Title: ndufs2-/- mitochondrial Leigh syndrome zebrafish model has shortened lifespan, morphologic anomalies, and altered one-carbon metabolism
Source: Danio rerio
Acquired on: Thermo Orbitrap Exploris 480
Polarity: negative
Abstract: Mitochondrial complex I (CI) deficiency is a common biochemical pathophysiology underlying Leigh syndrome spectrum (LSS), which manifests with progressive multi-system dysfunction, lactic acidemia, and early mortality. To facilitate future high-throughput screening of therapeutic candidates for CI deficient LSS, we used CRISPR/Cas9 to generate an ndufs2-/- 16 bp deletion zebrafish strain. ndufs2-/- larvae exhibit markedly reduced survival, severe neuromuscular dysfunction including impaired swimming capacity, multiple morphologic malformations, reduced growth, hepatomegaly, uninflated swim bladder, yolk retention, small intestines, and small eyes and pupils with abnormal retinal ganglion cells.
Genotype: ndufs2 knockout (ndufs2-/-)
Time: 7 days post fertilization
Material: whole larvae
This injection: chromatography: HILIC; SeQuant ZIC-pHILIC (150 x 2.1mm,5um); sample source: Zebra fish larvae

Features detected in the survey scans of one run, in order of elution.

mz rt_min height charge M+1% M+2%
379.216 1.61 5.8e5 - - -
227.093 1.61 5.4e5 - - -
609.365 1.61 5.2e5 - - -
395.244 1.61 4.4e5 - - -
478.253 1.61 4.3e5 - - -
621.305 1.61 4.2e5 - - -
187.098 1.63 2.1e6 - - -
175.098 1.63 1.8e6 - - -
213.114 1.63 1.8e6 - - -
350.165 1.63 1.7e6 - - -
185.028 1.63 1.6e6 - - -
215.093 1.63 1.6e6 - - -
208.065 1.63 1.5e6 - - -
334.134 1.63 1.5e6 - - -
328.163 1.63 1.4e6 - - -
265.581 1.63 1.4e6 - - -
285.127 1.63 1.4e6 - - -
318.102 1.63 1.3e6 - - -
378.160 1.63 1.2e6 - - -
280.123 1.63 1.0e6 - - -
404.175 1.63 9.9e5 - - -
250.076 1.63 9.6e5 - - -
308.118 1.63 8.6e5 - - -
288.128 1.63 8.5e5 - - -
245.140 1.63 7.0e5 - - -
496.271 1.63 6.6e5 - - -
416.248 1.63 6.4e5 - - -
229.145 1.63 6.2e5 - - -
243.088 1.63 5.9e5 - - -
506.259 1.63 5.4e5 - - -
231.124 1.63 5.3e5 - - -
211.060 1.63 5.0e5 - - -
257.103 1.63 4.8e5 - - -
336.160 1.63 4.4e5 - - -
99.009 1.63 4.0e5 - - -
271.156 1.63 3.8e5 - - -
213.077 1.63 3.5e5 - - -
259.119 1.63 3.3e5 - - -
605.334 1.63 3.1e5 - - -
493.245 1.66 2.3e6 1 24 -
